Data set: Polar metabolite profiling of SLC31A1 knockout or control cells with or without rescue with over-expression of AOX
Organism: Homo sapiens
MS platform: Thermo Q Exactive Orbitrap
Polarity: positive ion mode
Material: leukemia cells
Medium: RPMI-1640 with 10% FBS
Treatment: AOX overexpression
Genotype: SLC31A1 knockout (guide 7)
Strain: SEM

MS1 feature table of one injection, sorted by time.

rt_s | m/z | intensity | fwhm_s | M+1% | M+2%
483 | 360.139 | 9.8e4 | 88 | - | -
483 | 177.066 | 9.4e4 | 37 | - | -
483 | 420.318 | 8.3e4 | 190 | - | -
483 | 365.106 | 7.5e4 | 36 | - | -
483 | 458.086 | 7.0e4 | 30 | - | -
483 | 526.140 | 7.0e4 | 12 | - | -
483 | 329.086 | 6.7e4 | 27 | - | -
483 | 359.127 | 6.0e4 | 13 | - | -
484 | 239.066 | 4.1e5 | 55 | - | -
484 | 90.055 | 2.9e5 | 15 | - | -
484 | 142.050 | 2.7e5 | 43 | - | -
484 | 160.060 | 2.4e5 | 36 | - | -
484 | 147.029 | 1.8e5 | 10 | - | -
484 | 602.155 | 1.8e5 | 24 | - | -
484 | 410.071 | 1.3e5 | 12 | - | -
484 | 192.068 | 1.3e5 | 24 | - | -
484 | 140.034 | 9.5e4 | 39 | - | -
484 | 287.076 | 9.4e4 | 13 | - | -
484 | 241.082 | 8.8e4 | 63 | - | -
484 | 180.087 | 8.8e4 | 36 | - | -
484 | 203.074 | 8.7e4 | 39 | - | -
484 | 228.054 | 7.5e4 | 30 | - | -
484 | 237.108 | 7.0e4 | 40 | - | -
484 | 407.128 | 7.0e4 | 40 | - | -
486 | 315.080 | 2.5e5 | 18 | - | -
486 | 304.065 | 2.5e5 | 27 | - | -
486 | 214.032 | 2.0e5 | 27 | - | -
486 | 232.043 | 1.9e5 | 24 | - | -
486 | 379.133 | 1.6e5 | 83 | - | -
486 | 124.039 | 1.5e5 | 82 | - | -
486 | 330.129 | 1.4e5 | 63 | - | -
486 | 176.055 | 1.3e5 | 16 | - | -
486 | 316.063 | 1.2e5 | 51 | - | -
486 | 402.113 | 1.2e5 | 48 | - | -
486 | 290.086 | 1.1e5 | 51 | - | -
486 | 513.146 | 9.5e4 | 19 | - | -
486 | 374.106 | 9.4e4 | 21 | - | -
486 | 335.097 | 8.3e4 | 54 | - | -
486 | 344.057 | 8.1e4 | 24 | - | -
486 | 413.047 | 7.5e4 | 9 | - | -
486 | 301.102 | 7.4e4 | 16 | - | -
486 | 527.116 | 7.3e4 | 9 | - | -
487 | 357.139 | 1.7e5 | 69 | - | -
487 | 290.098 | 1.3e5 | 21 | - | -
487 | 277.074 | 1.3e5 | 42 | - | -
487 | 410.083 | 1.2e5 | 9 | - | -
487 | 236.014 | 1.2e5 | 31 | - | -
487 | 318.080 | 1.2e5 | 21 | - | -
487 | 333.080 | 1.1e5 | 30 | - | -
487 | 243.061 | 1.1e5 | 21 | - | -
487 | 278.106 | 1.1e5 | 16 | - | -
487 | 245.113 | 9.7e4 | 37 | - | -
487 | 172.133 | 9.5e4 | 40 | - | -
487 | 255.061 | 6.2e4 | 12 | - | -
487 | 292.066 | 5.8e4 | 12 | - | -
489 | 216.087 | 3.5e5 | 22 | - | -
489 | 291.051 | 2.1e5 | 16 | - | -
489 | 329.097 | 1.7e5 | 16 | - | -
489 | 273.058 | 1.1e5 | 15 | - | -
489 | 170.045 | 1.0e5 | 34 | - | -
489 | 173.044 | 1.0e5 | 40 | - | -
489 | 313.033 | 9.1e4 | 15 | - | -
490 | 188.092 | 2.0e5 | 19 | - | -
490 | 123.989 | 1.8e5 | 15 | - | -
490 | 361.074 | 1.1e5 | 13 | - | -
490 | 303.069 | 1.1e5 | 40 | - | -
490 | 194.085 | 9.8e4 | 72 | - | -
490 | 287.087 | 8.5e4 | 63 | - | -
490 | 250.988 | 7.4e4 | 57 | - | -
490 | 395.128 | 6.8e4 | 10 | - | -
490 | 378.102 | 6.5e4 | 30 | - | -
490 | 127.039 | 5.8e4 | 22 | - | -
492 | 162.076 | 3.8e5 | 30 | - | -
492 | 666.129 | 2.8e5 | 12 | 29 | -
492 | 203.056 | 1.1e5 | 40 | - | -
492 | 516.119 | 8.8e4 | 16 | - | -
492 | 322.105 | 5.5e4 | 7 | - | -
493 | 270.109 | 2.2e5 | 27 | - | -
493 | 366.138 | 1.3e5 | 79 | - | -
493 | 134.081 | 1.1e5 | 18 | - | -
493 | 294.117 | 8.1e4 | 12 | - | -
493 | 228.050 | 6.0e4 | 16 | - | -
493 | 403.114 | 5.7e4 | 10 | - | -
495 | 291.068 | 4.2e5 | 18 | - | -
495 | 347.057 | 2.1e5 | 21 | - | -
495 | 205.082 | 1.1e5 | 19 | - | -
495 | 314.085 | 9.1e4 | 16 | - | -
495 | 259.140 | 8.0e4 | 15 | - | -
495 | 394.144 | 7.7e4 | 18 | - | -
495 | 148.097 | 7.6e4 | 13 | - | -
496 | 340.076 | 1.8e5 | 12 | - | -
496 | 387.089 | 9.0e4 | 31 | - | -
498 | 384.102 | 1.1e5 | 22 | - | -
499 | 178.071 | 3.8e5 | 34 | - | -
499 | 231.047 | 1.5e5 | 9 | - | -
499 | 376.094 | 1.3e5 | 33 | - | -
499 | 314.097 | 8.9e4 | 25 | - | -
499 | 225.048 | 7.1e4 | 7 | - | -
499 | 186.059 | 6.6e4 | 10 | - | -
499 | 346.123 | 5.8e4 | 9 | - | -
499 | 300.070 | 5.5e4 | 9 | - | -
501 | 191.103 | 1.1e5 | 21 | - | -
501 | 187.108 | 6.8e4 | 6 | - | -
501 | 531.157 | 6.3e4 | 12 | - | -
502 | 584.144 | 1.9e5 | 13 | - | -
502 | 338.097 | 1.8e5 | 19 | - | -
502 | 512.160 | 1.1e5 | 18 | - | -
502 | 431.057 | 9.6e4 | 13 | - | -
502 | 595.113 | 9.0e4 | 19 | - | -
504 | 332.095 | 2.6e5 | 15 | - | -
504 | 348.139 | 1.9e5 | 18 | - | -
504 | 274.056 | 1.5e5 | 15 | - | -
504 | 349.123 | 1.3e5 | 19 | - | -
504 | 157.050 | 1.0e5 | 27 | - | -
504 | 391.097 | 8.4e4 | 10 | - | -
504 | 363.139 | 5.9e4 | 15 | - | -
505 | 274.092 | 3.3e5 | 21 | - | -
505 | 292.103 | 3.1e5 | 42 | - | -
505 | 196.073 | 1.6e5 | 24 | - | -
505 | 197.056 | 1.5e5 | 12 | - | -
505 | 628.131 | 1.4e5 | 21 | - | -
505 | 328.103 | 1.3e5 | 12 | - | -
505 | 444.134 | 8.1e4 | 22 | - | -
505 | 432.123 | 6.3e4 | 16 | - | -
505 | 446.085 | 5.7e4 | 12 | - | -
505 | 152.071 | 5.3e4 | 10 | - | -
505 | 199.060 | 4.7e4 | 13 | - | -
507 | 78.067 | 4.0e5 | 10 | - | -
507 | 174.076 | 3.2e5 | 33 | - | -
507 | 218.114 | 2.9e5 | 24 | - | -
507 | 398.128 | 1.5e5 | 85 | - | -
507 | 333.059 | 1.2e5 | 12 | - | -
507 | 88.112 | 1.1e5 | 16 | - | -
507 | 556.148 | 9.0e4 | 27 | - | -
507 | 532.132 | 8.7e4 | 7 | - | -
507 | 435.116 | 7.1e4 | 16 | - | -
507 | 120.070 | 5.9e4 | 7 | - | -
507 | 141.139 | 5.9e4 | 31 | - | -
507 | 328.113 | 5.6e4 | 16 | - | -
508 | 363.070 | 2.5e5 | 10 | - | -
508 | 124.073 | 1.3e5 | 9 | - | -
508 | 165.080 | 7.7e4 | 19 | - | -
508 | 288.055 | 7.1e4 | 13 | - | -
508 | 401.213 | 6.3e4 | 18 | - | -
510 | 358.114 | 1.9e5 | 13 | - | -
510 | 211.019 | 8.6e4 | 12 | - | -
510 | 356.071 | 8.2e4 | 10 | - | -
510 | 95.060 | 5.9e4 | 24 | - | -
511 | 110.071 | 4.1e5 | 24 | - | -
511 | 114.055 | 4.0e5 | 19 | - | -
511 | 293.086 | 3.5e5 | 34 | - | -
511 | 176.092 | 2.9e5 | 10 | - | -
511 | 164.067 | 1.8e5 | 40 | - | -
511 | 244.093 | 1.5e5 | 30 | - | -
511 | 196.064 | 1.3e5 | 10 | - | -
511 | 524.161 | 1.3e5 | 15 | - | -
511 | 394.132 | 1.0e5 | 16 | - | -
511 | 568.148 | 8.6e4 | 10 | - | -
511 | 364.134 | 8.6e4 | 15 | - | -
511 | 268.129 | 6.1e4 | 16 | - | -
511 | 160.133 | 5.7e4 | 30 | - | -
511 | 138.066 | 5.7e4 | 18 | - | -
513 | 375.197 | 1.1e5 | 15 | - | -
513 | 276.118 | 1.1e5 | 84 | - | -
513 | 424.144 | 9.9e4 | 16 | - | -
513 | 157.074 | 9.4e4 | 15 | - | -
513 | 368.118 | 8.6e4 | 10 | - | -
513 | 167.092 | 8.1e4 | 24 | - | -
513 | 293.010 | 7.1e4 | 12 | - | -
513 | 161.165 | 6.9e4 | 22 | - | -
513 | 177.160 | 6.9e4 | 28 | - | -
513 | 313.143 | 6.8e4 | 15 | - | -
514 | 164.091 | 2.7e5 | 19 | - | -
514 | 227.066 | 2.6e5 | 34 | - | -
514 | 364.097 | 1.4e5 | 9 | - | -
514 | 143.154 | 8.6e4 | 31 | - | -
514 | 154.061 | 7.5e4 | 15 | - | -
514 | 216.098 | 7.0e4 | 13 | - | -
514 | 154.044 | 6.3e4 | 16 | - | -
514 | 510.145 | 5.8e4 | 9 | - | -
514 | 170.118 | 5.6e4 | 13 | - | -
516 | 135.096 | 3.7e5 | 13 | - | -
516 | 294.109 | 2.8e5 | 12 | - | -
516 | 175.072 | 2.1e5 | 13 | - | -
516 | 365.070 | 1.0e5 | 13 | - | -
517 | 251.124 | 3.5e5 | 15 | - | -
517 | 280.092 | 2.7e5 | 7 | - | -
517 | 128.143 | 1.6e5 | 58 | - | -
517 | 123.040 | 1.5e5 | 34 | - | -
517 | 688.107 | 1.4e5 | 6 | - | -
517 | 255.109 | 1.1e5 | 30 | - | -
517 | 461.358 | 7.7e4 | 31 | - | -
517 | 309.227 | 7.3e4 | 39 | - | -
519 | 463.088 | 1.5e5 | 19 | - | -
519 | 188.103 | 1.4e5 | 18 | - | -
519 | 133.074 | 1.4e5 | 10 | - | -
519 | 86.096 | 9.7e4 | 10 | - | -
519 | 377.070 | 8.7e4 | 24 | - | -
519 | 281.105 | 7.5e4 | 12 | - | -
519 | 526.140 | 6.5e4 | 6 | - | -
520 | 189.196 | 3.9e5 | 31 | - | -
520 | 125.000 | 3.4e5 | 13 | - | -
520 | 181.097 | 2.3e5 | 25 | - | -
520 | 259.107 | 2.1e5 | 13 | - | -
520 | 290.135 | 8.7e4 | 15 | - | -
520 | 429.123 | 8.4e4 | 9 | - | -
522 | 373.053 | 3.5e5 | 9 | - | -
522 | 367.037 | 2.4e5 | 18 | - | -
522 | 337.094 | 2.3e5 | 39 | - | -
522 | 362.107 | 1.8e5 | 40 | - | -
522 | 246.108 | 1.7e5 | 49 | - | -
522 | 480.115 | 1.5e5 | 18 | - | -
522 | 180.087 | 1.2e5 | 16 | - | -
522 | 287.076 | 1.1e5 | 18 | - | -
522 | 127.020 | 1.1e5 | 9 | - | -
522 | 98.984 | 1.1e5 | 24 | - | -
522 | 320.097 | 9.7e4 | 57 | - | -
522 | 192.041 | 9.4e4 | 6 | - | -
522 | 205.118 | 8.9e4 | 25 | - | -
522 | 290.087 | 8.8e4 | 9 | - | -
522 | 119.045 | 8.3e4 | 12 | - | -
523 | 275.076 | 3.7e5 | 33 | - | -
523 | 296.097 | 3.4e5 | 76 | - | -
523 | 319.063 | 3.2e5 | 36 | - | -
523 | 368.098 | 3.1e5 | 10 | - | -
523 | 232.043 | 2.9e5 | 19 | - | -
523 | 552.102 | 2.4e5 | 10 | - | -
523 | 315.069 | 2.1e5 | 15 | - | -
523 | 436.107 | 1.5e5 | 64 | - | -
523 | 285.058 | 1.4e5 | 31 | - | -
523 | 412.097 | 1.4e5 | 18 | - | -
523 | 131.082 | 1.2e5 | 10 | - | -
523 | 334.123 | 1.2e5 | 13 | - | -
523 | 303.069 | 1.1e5 | 44 | - | -
523 | 321.079 | 9.2e4 | 7 | - | -
523 | 273.019 | 9.0e4 | 6 | - | -
523 | 269.106 | 8.7e4 | 10 | - | -
523 | 240.050 | 8.5e4 | 10 | - | -
524 | 267.118 | 3.1e5 | 41 | - | -
524 | 148.004 | 3.1e5 | 18 | - | -
524 | 306.081 | 2.6e5 | 34 | - | -
524 | 399.011 | 2.6e5 | 33 | - | -
524 | 261.060 | 2.5e5 | 18 | - | -
524 | 208.082 | 2.5e5 | 28 | - | -
524 | 398.031 | 2.2e5 | 10 | - | -
524 | 333.064 | 2.1e5 | 39 | - | -
524 | 523.048 | 2.0e5 | 7 | - | -
524 | 201.051 | 1.6e5 | 12 | - | -
524 | 234.061 | 1.5e5 | 37 | - | -
524 | 376.050 | 1.5e5 | 7 | - | -
524 | 108.011 | 1.3e5 | 19 | - | -
524 | 282.081 | 1.2e5 | 21 | - | -
524 | 242.066 | 1.2e5 | 21 | - | -
524 | 301.066 | 1.1e5 | 15 | - | -
524 | 227.055 | 1.0e5 | 27 | - | -
524 | 230.078 | 9.9e4 | 10 | - | -
524 | 155.034 | 9.1e4 | 24 | - | -
524 | 229.129 | 8.0e4 | 12 | - | -
526 | 260.076 | 3.7e5 | 25 | - | -
526 | 276.090 | 3.4e5 | 22 | - | -
526 | 379.086 | 3.3e5 | 22 | - | -
526 | 249.060 | 2.3e5 | 15 | - | -
526 | 773.070 | 2.2e5 | 9 | - | -
526 | 501.066 | 2.1e5 | 9 | - | -
526 | 284.097 | 2.1e5 | 39 | - | -
526 | 312.092 | 2.0e5 | 40 | - | -
526 | 314.108 | 1.9e5 | 33 | - | -
526 | 279.071 | 1.7e5 | 15 | - | -
526 | 127.021 | 1.7e5 | 10 | - | -
526 | 611.081 | 1.6e5 | 12 | - | -
526 | 404.128 | 1.6e5 | 88 | - | -
526 | 143.049 | 1.4e5 | 13 | - | -
526 | 405.208 | 1.1e5 | 13 | - | -
526 | 562.104 | 1.1e5 | 10 | - | -
526 | 398.016 | 1.1e5 | 16 | - | -
526 | 433.330 | 1.0e5 | 197 | - | -
526 | 158.045 | 9.4e4 | 47 | - | -
526 | 185.044 | 9.3e4 | 9 | - | -
526 | 390.059 | 8.9e4 | 10 | - | -
526 | 414.059 | 8.3e4 | 10 | - | -
526 | 182.045 | 7.4e4 | 13 | - | -
527 | 324.091 | 3.7e5 | 39 | - | -
527 | 264.071 | 2.8e5 | 19 | - | -
527 | 377.118 | 2.5e5 | 21 | - | -
527 | 288.069 | 2.2e5 | 21 | - | -
527 | 318.092 | 1.8e5 | 16 | - | -
527 | 276.998 | 1.5e5 | 16 | - | -
527 | 423.123 | 1.4e5 | 21 | - | -
527 | 373.074 | 1.4e5 | 58 | - | -
527 | 447.111 | 1.4e5 | 27 | - | -
527 | 438.094 | 1.3e5 | 19 | - | -
527 | 149.064 | 1.2e5 | 22 | - | -
527 | 146.045 | 1.2e5 | 34 | - | -
527 | 243.050 | 1.0e5 | 21 | - | -
527 | 415.097 | 1.0e5 | 31 | - | -
527 | 344.096 | 8.4e4 | 15 | - | -
527 | 633.064 | 7.6e4 | 10 | - | -
529 | 486.071 | 3.3e5 | 21 | - | -
529 | 237.006 | 3.3e5 | 16 | - | -
529 | 95.013 | 2.9e5 | 19 | - | -
529 | 255.017 | 2.6e5 | 15 | - | -
529 | 400.143 | 2.0e5 | 25 | - | -
529 | 248.035 | 1.9e5 | 12 | - | -
530 | 128.034 | 1.7e5 | 37 | - | -
530 | 584.067 | 1.6e5 | 10 | - | -
530 | 335.015 | 1.3e5 | 13 | - | -
530 | 350.107 | 1.1e5 | 50 | - | -
530 | 363.062 | 1.1e5 | 18 | - | -
530 | 402.113 | 9.8e4 | 49 | - | -
532 | 206.066 | 3.6e5 | 18 | - | -
532 | 273.072 | 3.3e5 | 16 | - | -
532 | 72.081 | 2.7e5 | 15 | - | -
532 | 405.099 | 2.4e5 | 22 | - | -
532 | 307.065 | 1.7e5 | 24 | - | -
532 | 531.092 | 1.5e5 | 18 | - | -
532 | 176.055 | 1.5e5 | 36 | - | -
532 | 87.016 | 1.4e5 | 12 | - | -
532 | 112.023 | 1.2e5 | 6 | - | -
532 | 323.079 | 1.2e5 | 43 | - | -
532 | 373.036 | 1.1e5 | 15 | - | -
532 | 346.087 | 1.1e5 | 15 | - | -
532 | 486.144 | 1.1e5 | 9 | - | -
532 | 598.098 | 9.9e4 | 6 | - | -
532 | 370.096 | 7.8e4 | 10 | - | -
533 | 394.077 | 4.1e5 | 12 | - | -
533 | 218.066 | 2.8e5 | 25 | - | -
533 | 337.086 | 2.7e5 | 10 | - | -
533 | 408.112 | 2.7e5 | 44 | - | -
533 | 97.027 | 2.4e5 | 13 | - | -
533 | 338.085 | 1.8e5 | 25 | - | -
533 | 205.082 | 1.7e5 | 21 | - | -
533 | 113.023 | 1.7e5 | 27 | - | -
533 | 270.054 | 1.5e5 | 36 | - | -
533 | 396.112 | 1.5e5 | 37 | - | -
533 | 85.028 | 1.3e5 | 16 | - | -
533 | 485.074 | 1.2e5 | 19 | - | -
533 | 127.050 | 1.1e5 | 43 | - | -
533 | 365.106 | 1.1e5 | 70 | - | -
533 | 101.017 | 7.3e4 | 7 | - | -
535 | 329.145 | 4.1e5 | 19 | - | -
535 | 416.067 | 3.6e5 | 28 | 38 | -
535 | 130.044 | 2.9e5 | 6 | - | -
535 | 458.085 | 2.0e5 | 31 | - | -
535 | 258.054 | 1.5e5 | 37 | - | -
535 | 348.239 | 1.3e5 | 9 | - | -
535 | 308.097 | 1.2e5 | 40 | - | -
535 | 92.016 | 1.1e5 | 9 | - | -
535 | 159.029 | 1.1e5 | 16 | - | -
535 | 551.073 | 8.2e4 | 7 | - | -
536 | 147.070 | 4.1e5 | 15 | - | -
536 | 375.039 | 4.0e5 | 24 | - | -
536 | 385.134 | 2.2e5 | 25 | - | -
536 | 403.083 | 1.8e5 | 40 | - | -
536 | 435.018 | 1.6e5 | 12 | - | -
536 | 147.124 | 1.6e5 | 13 | - | -
536 | 370.051 | 1.4e5 | 21 | - | -
536 | 442.118 | 1.2e5 | 37 | - | -
536 | 311.051 | 1.1e5 | 10 | - | -
536 | 430.062 | 1.0e5 | 21 | - | -
536 | 394.144 | 9.7e4 | 49 | - | -
536 | 366.101 | 9.5e4 | 10 | - | -
538 | 131.047 | 3.5e5 | 13 | - | -
538 | 431.078 | 1.6e5 | 56 | - | -
538 | 351.042 | 1.6e5 | 13 | - | -
538 | 351.056 | 1.3e5 | 7 | - | -
538 | 327.070 | 1.3e5 | 31 | - | -
538 | 460.054 | 1.1e5 | 31 | - | -
538 | 446.085 | 1.1e5 | 13 | - | -
538 | 693.130 | 1.1e5 | 33 | - | -
538 | 449.068 | 1.1e5 | 31 | - | -
538 | 165.066 | 9.0e4 | 19 | - | -
538 | 250.105 | 8.3e4 | 12 | - | -
539 | 281.061 | 2.3e5 | 52 | - | -
539 | 456.070 | 1.9e5 | 28 | - | -
539 | 200.068 | 1.4e5 | 10 | - | -
539 | 311.108 | 1.1e5 | 40 | - | -
539 | 789.124 | 9.7e4 | 12 | - | -
541 | 363.091 | 3.8e5 | 25 | - | -
541 | 339.070 | 2.7e5 | 41 | - | -
541 | 73.790 | 2.5e5 | 10 | - | -
541 | 429.058 | 2.4e5 | 24 | - | -
541 | 200.056 | 2.1e5 | 24 | - | -
541 | 848.126 | 1.7e5 | 12 | - | -
541 | 277.074 | 1.5e5 | 33 | - | -
541 | 225.039 | 1.1e5 | 22 | - | -
542 | 157.061 | 3.5e5 | 13 | - | -
542 | 88.039 | 3.4e5 | 12 | - | -
542 | 74.023 | 3.4e5 | 10 | - | -
542 | 134.058 | 3.2e5 | 12 | - | -
542 | 428.138 | 2.7e5 | 34 | - | -
542 | 102.128 | 2.2e5 | 15 | - | -
542 | 492.114 | 2.1e5 | 10 | - | -
542 | 380.117 | 2.0e5 | 52 | - | -
542 | 381.112 | 1.8e5 | 22 | - | -
542 | 363.113 | 1.5e5 | 27 | - | -
542 | 130.058 | 1.1e5 | 10 | - | -
542 | 190.119 | 1.1e5 | 10 | - | -
542 | 280.136 | 1.1e5 | 34 | - | -
542 | 274.080 | 1.0e5 | 15 | - | -
542 | 431.057 | 9.4e4 | 15 | - | -
